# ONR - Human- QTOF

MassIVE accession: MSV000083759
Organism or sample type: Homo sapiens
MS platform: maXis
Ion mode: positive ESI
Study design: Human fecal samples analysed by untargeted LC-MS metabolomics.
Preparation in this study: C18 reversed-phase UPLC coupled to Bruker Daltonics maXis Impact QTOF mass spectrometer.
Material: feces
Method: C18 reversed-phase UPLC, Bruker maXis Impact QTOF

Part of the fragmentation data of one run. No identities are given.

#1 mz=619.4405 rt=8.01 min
above 60% of base peak:
619.4401
5-25%:
477.9898	540.0068	558.0186
below 5%:
249.1091	289.9442	331.9559	333.9492	351.9582	353.9566	373.9657	393.9693	395.9638	413.9754	415.9754	431.2414	455.9903	457.9849	475.9930	478.9786	541.0128	617.3629

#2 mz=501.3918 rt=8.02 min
above 60% of base peak:
499.3749	501.3888
5-25%:
498.3648	499.3033
below 5%:
81.0682	93.0704	97.1008	109.1029	125.0961	147.1147	191.1760	215.0465	233.1176	249.1454	321.2532	371.1224	387.2483	443.3332	445.1905	445.2301	498.3005

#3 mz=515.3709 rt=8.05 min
above 60% of base peak:
515.3721
25-60%:
513.3570
5-25%:
399.2873	400.2927	445.2322
below 5%:
107.0878	109.1007	119.0823	125.0941	151.0766	193.1252	194.1289	195.1001	315.0993	315.1860	359.2537	397.2730	398.2746	427.3212	441.2968	457.3337	458.3221

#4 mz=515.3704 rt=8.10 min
above 60% of base peak:
515.3712
25-60%:
513.3549
5-25%:
399.2859	400.2967	441.2958
below 5%:
95.0861	109.1029	119.0847	137.1349	147.1190	163.1503	185.1365	191.1832	203.1424	203.1767	205.1191	231.1332	397.2726	401.2578	427.3171	453.3382	457.3330

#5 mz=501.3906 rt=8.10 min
above 60% of base peak:
501.3886
25-60%:
499.3786
5-25%:
499.3037
below 5%:
95.0870	109.1031	123.0425	147.1168	151.1103	161.1327	167.1059	172.1033	173.1309	233.1162	249.1461	285.1818	293.2153	443.3278	459.3178	498.3593	499.2473

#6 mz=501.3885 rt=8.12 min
above 60% of base peak:
501.3870
25-60%:
499.3758
5-25%:
499.3018
below 5%:
97.0666	107.0884	121.1036	125.0943	133.1032	153.0940	155.1086	171.1023	193.1231	233.1166	235.1281	285.1852	293.2043	313.2732	345.2008	385.2388	443.3385	498.3203	498.3611

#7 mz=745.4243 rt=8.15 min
above 60% of base peak:
745.4152
25-60%:
227.1274	743.4435
5-25%:
125.0966	171.1027	331.1849	437.2157	449.2596	557.3113	677.4808	742.4351	742.4861
below 5%:
153.0896	163.1104	275.1649	295.1497	325.1916	331.1525	332.1890	419.2380	425.2835	741.4569

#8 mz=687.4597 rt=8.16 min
above 60% of base peak:
685.4196
25-60%:
227.1303
5-25%:
125.0959	127.0391	149.0960	171.1018	189.1133	193.1235	229.1434	245.1382	345.1979	397.2258	415.2338	416.2403	429.1768	481.3581	482.3624	497.3191	529.3578	531.3715	651.4478	684.4573

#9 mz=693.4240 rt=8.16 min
above 60% of base peak:
691.4460
25-60%:
690.4314
5-25%:
93.0693	125.0967	133.1039	135.1187	139.1117	153.0921	155.1057	171.1008	175.1464	191.1074	193.1219	227.1268	263.2028	321.2120	331.1913	489.3232	505.3277	507.3290	519.3233	521.3445

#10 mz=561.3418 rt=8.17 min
above 60% of base peak:
559.3586	561.3392
25-60%:
559.3157
5-25%:
165.0898	177.0901	193.1166	227.1281	249.1426	265.1441	277.1425	277.1763	317.1772	347.2211	363.2119	377.2346	385.3135	403.2477	443.2489	499.3769	558.3007	558.3567	558.3904

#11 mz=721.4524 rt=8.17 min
above 60% of base peak:
719.4363	721.4487
25-60%:
718.4532
5-25%:
151.1111	189.1133	191.1068	227.1232	275.1983	291.1975	397.2218	535.3275
below 5%:
111.0822	125.0947	171.1023	195.1011	207.0995	245.1390	415.2271	447.2657	531.3305	703.4259	717.4344

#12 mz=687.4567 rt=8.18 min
above 60% of base peak:
685.4235
25-60%:
227.1295	684.4490
5-25%:
125.0956	149.1296	171.1011	189.1119	209.1153	228.1301	245.1355	307.1524	379.2141	397.2256	415.2299	481.3509	496.3535	499.3245	531.3614	543.3356	651.4520	652.4495	668.4348
